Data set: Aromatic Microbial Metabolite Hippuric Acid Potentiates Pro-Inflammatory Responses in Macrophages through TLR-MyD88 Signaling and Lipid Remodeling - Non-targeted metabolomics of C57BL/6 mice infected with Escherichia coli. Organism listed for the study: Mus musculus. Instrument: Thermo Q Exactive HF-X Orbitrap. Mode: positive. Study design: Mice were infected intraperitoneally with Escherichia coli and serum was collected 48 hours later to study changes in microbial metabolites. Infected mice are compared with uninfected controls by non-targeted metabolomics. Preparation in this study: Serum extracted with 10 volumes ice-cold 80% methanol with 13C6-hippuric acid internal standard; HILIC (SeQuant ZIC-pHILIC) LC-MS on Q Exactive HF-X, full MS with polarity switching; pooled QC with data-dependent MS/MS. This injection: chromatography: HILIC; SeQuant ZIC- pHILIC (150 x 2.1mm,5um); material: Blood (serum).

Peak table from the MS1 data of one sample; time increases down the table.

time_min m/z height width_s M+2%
19.25 161.0965 8.7e5 17 -
19.25 294.2432 7.7e5 15 -
19.25 209.1905 7.1e5 15 -
19.25 276.9310 6.1e5 27 -
19.25 298.2746 5.0e5 11 -
19.25 220.1336 4.6e5 16 -
19.25 222.1494 4.5e5 13 -
19.25 212.1648 4.4e5 16 -
19.25 278.2119 4.4e5 14 -
19.25 383.1412 4.2e5 11 -
19.25 254.9489 4.1e5 130 -
19.25 191.1799 4.1e5 24 -
19.25 200.1650 4.0e5 21 -
19.25 297.2905 3.5e5 13 -
19.25 284.2952 3.2e5 18 -
19.25 212.0907 3.0e5 10 -
19.25 137.0965 3.0e5 34 -
19.25 158.1180 2.9e5 31 -
19.25 310.2018 2.9e5 15 -
19.25 287.2222 2.6e5 15 -
19.25 105.0702 2.6e5 33 -
19.25 245.2269 2.5e5 14 -
19.25 325.2490 2.4e5 17 -
19.25 313.1914 2.3e5 15 -
19.25 292.2850 2.1e5 13 -
19.25 259.1698 2.1e5 11 -
19.25 406.2230 2.0e5 17 -
19.25 225.1853 1.8e5 19 -
19.25 165.1278 1.8e5 19 -
19.25 163.1121 1.7e5 17 -
19.25 196.1701 1.6e5 11 -
19.25 238.1807 1.6e5 15 -
19.25 250.0867 1.6e5 18 -
19.25 223.2061 1.5e5 16 -
19.25 354.9083 1.5e5 25 -
19.25 284.2224 1.5e5 11 -
19.25 214.1806 1.4e5 21 -
19.25 184.1700 1.4e5 16 -
19.25 283.2636 1.4e5 17 -
19.25 244.1912 1.3e5 17 -
19.25 226.2170 1.3e5 7 -
19.25 316.2851 1.3e5 10 -
19.25 214.2169 1.2e5 8 -
19.25 183.1748 1.2e5 38 -
19.25 204.0881 1.2e5 18 -
19.25 151.0279 1.2e5 13 -
19.25 241.2166 1.2e5 31 -
19.25 299.3061 1.2e5 8 -
19.25 261.9621 1.1e5 11 -
19.25 178.1231 1.0e5 17 -
19.25 273.1853 1.0e5 21 -
19.27 109.1015 3.7e6 22 -
19.27 282.2796 3.6e6 13 -
19.27 419.3162 3.5e6 16 5
19.27 256.2639 1.4e6 15 -
19.27 168.1387 9.6e5 15 -
19.27 263.2374 8.3e5 11 -
19.27 200.2014 7.7e5 13 -
19.27 107.0495 6.4e5 29 -
19.27 327.0785 4.9e5 13 -
19.27 270.2796 4.2e5 13 -
19.27 166.0867 4.1e5 15 -
19.27 254.2483 3.6e5 10 -
19.27 198.1857 3.5e5 17 -
19.27 310.3108 3.3e5 11 -
19.27 210.1858 3.3e5 14 -
19.27 355.3688 3.2e5 17 -
19.27 433.3319 2.9e5 15 -
19.27 298.9129 2.9e5 29 -
19.27 224.2014 2.8e5 14 -
19.27 261.2218 2.6e5 14 -
19.27 392.2882 2.4e5 22 -
19.27 321.3157 2.4e5 13 -
19.27 205.1592 2.4e5 23 -
19.27 371.3161 2.2e5 16 -
19.27 237.1967 2.1e5 19 -
19.27 179.1071 2.1e5 17 -
19.27 142.1230 2.0e5 24 -
19.27 233.1906 1.9e5 18 -
19.27 117.0702 1.9e5 23 -
19.27 447.3474 1.9e5 19 -
19.27 131.0859 1.9e5 13 -
19.27 179.1435 1.8e5 15 -
19.27 287.2374 1.7e5 18 -
19.27 277.2167 1.7e5 18 -
19.27 255.2324 1.6e5 15 -
19.27 379.2384 1.6e5 16 -
19.27 336.1808 1.5e5 15 -
19.27 265.2530 1.3e5 13 -
19.27 208.1701 1.3e5 22 -
19.27 186.1857 1.2e5 22 -
19.27 221.1905 1.2e5 19 -
19.27 126.0917 1.2e5 18 -
19.27 147.1172 1.1e5 33 -
19.27 82.0654 1.1e5 33 -
19.27 166.1231 1.1e5 14 -
19.27 223.0642 1.0e5 21 -
19.29 337.2602 9.5e5 18 -
19.29 219.0480 3.8e5 14 -
19.29 236.0744 3.6e5 18 -
19.29 156.1387 3.1e5 26 -
19.29 663.4548 2.8e5 14 -
19.29 98.0603 2.7e5 17 -
19.29 441.2980 2.2e5 15 -
19.29 154.1230 2.1e5 15 -
19.29 191.1435 1.9e5 21 -
19.29 180.1023 1.8e5 29 -
19.29 680.4810 1.3e5 7 -
19.29 170.1543 1.3e5 15 -
19.29 220.1702 1.2e5 6 -
19.29 97.0764 1.2e5 29 -
19.29 182.1181 1.1e5 32 -
19.31 61.0400 1.8e6 37 -
19.31 122.0967 7.8e5 22 -
19.31 62.9820 2.1e5 105 -
19.31 250.9883 1.6e5 17 -
19.31 138.0917 1.3e5 35 -
19.33 64.0161 8.4e5 91 -
19.33 532.4403 3.5e5 29 -
19.33 126.0277 1.5e5 33 -
19.36 212.0908 2.1e5 13 -
19.36 289.2530 1.7e5 19 -
19.36 181.1703 1.2e5 15 -
19.36 123.0556 1.1e5 349 -
19.38 144.9278 1.5e5 33 -
19.40 194.0851 4.7e6 9 -
19.40 128.9538 1.0e6 26 -
19.40 515.4138 2.1e5 26 -
19.40 271.2061 2.0e5 19 -
19.40 548.5048 1.2e5 18 -
19.42 273.2217 2.2e5 18 -
19.42 168.9465 1.2e5 17 -
19.44 85.0511 3.3e5 85 -
19.44 306.1493 1.1e5 9 -
19.46 139.0506 1.1e5 51 -
19.46 311.1646 1.1e5 21 -
19.48 195.1134 1.6e5 19 -
19.50 122.0815 4.4e6 5 -
19.50 237.2330 1.3e5 16 -
19.52 194.0851 4.4e6 16 -
19.52 124.0972 3.2e6 8 -
19.52 200.1075 3.6e5 16 -
19.52 195.1861 1.1e5 19 -
19.54 105.0426 1.2e5 125 -
19.55 217.1076 4.7e6 8 -
19.55 147.0557 6.0e5 22 -
19.55 203.1840 1.9e5 57 -
19.59 152.1285 4.5e6 46 -
19.61 274.2745 1.7e5 15 -
19.65 202.1806 1.6e6 47 -
19.65 263.0820 6.4e5 18 -
19.69 173.0813 1.4e6 146 -
19.73 212.0907 1.2e5 9 -
19.73 187.1333 1.1e5 321 -
19.74 195.1232 3.0e6 22 -
19.76 172.1336 3.3e6 53 -
19.80 369.3521 1.2e5 79 -
19.88 194.0851 3.3e6 7 -
20.01 171.1132 3.6e6 58 -
20.03 151.0969 4.3e6 30 -
20.03 212.0907 1.2e5 6 -
20.09 217.1075 4.6e6 34 -
20.09 313.2853 2.3e5 29 -
20.16 151.0968 3.8e6 5 -
20.16 326.3785 1.3e6 22 -
20.20 152.1284 4.3e6 13 -
20.20 318.9391 1.2e5 90 -
20.34 194.0850 2.2e6 10 -
20.36 322.9105 1.2e5 138 -
20.36 298.3472 1.2e5 23 -
20.37 239.1395 5.1e6 53 -
20.39 168.1234 3.7e6 42 -
20.39 400.8879 2.0e5 78 -
20.47 191.1435 1.1e5 135 -
20.51 105.0702 1.6e5 66 -
20.53 194.0851 2.0e6 15 -
20.55 332.3316 3.7e5 38 -
20.55 270.3159 2.0e5 29 -
20.57 195.1232 4.6e6 47 -
20.57 135.0989 1.2e5 78 -
20.62 214.2534 1.2e5 40 -
20.62 284.3316 1.1e5 32 -
20.66 168.1235 3.5e6 11 -
20.78 124.0971 3.0e6 14 -
20.81 304.3003 2.7e5 45 -
20.83 194.0850 1.9e6 27 -
20.85 114.0940 1.4e5 18 -
20.87 88.0759 5.1e6 11 -
20.87 217.1076 4.7e6 34 -
20.91 195.1232 5.2e6 23 -
20.91 168.1234 4.2e6 14 -
20.97 88.0760 5.2e6 7 -
20.97 152.1285 4.4e6 50 -
21.08 88.0759 5.3e6 6 -
21.08 171.1132 3.4e6 25 -
21.12 217.1075 4.6e6 11 -
21.14 168.1235 4.5e6 14 -
21.25 117.1025 1.2e5 121 -
21.40 194.0851 2.0e6 11 -
21.44 171.1132 3.9e6 15 -
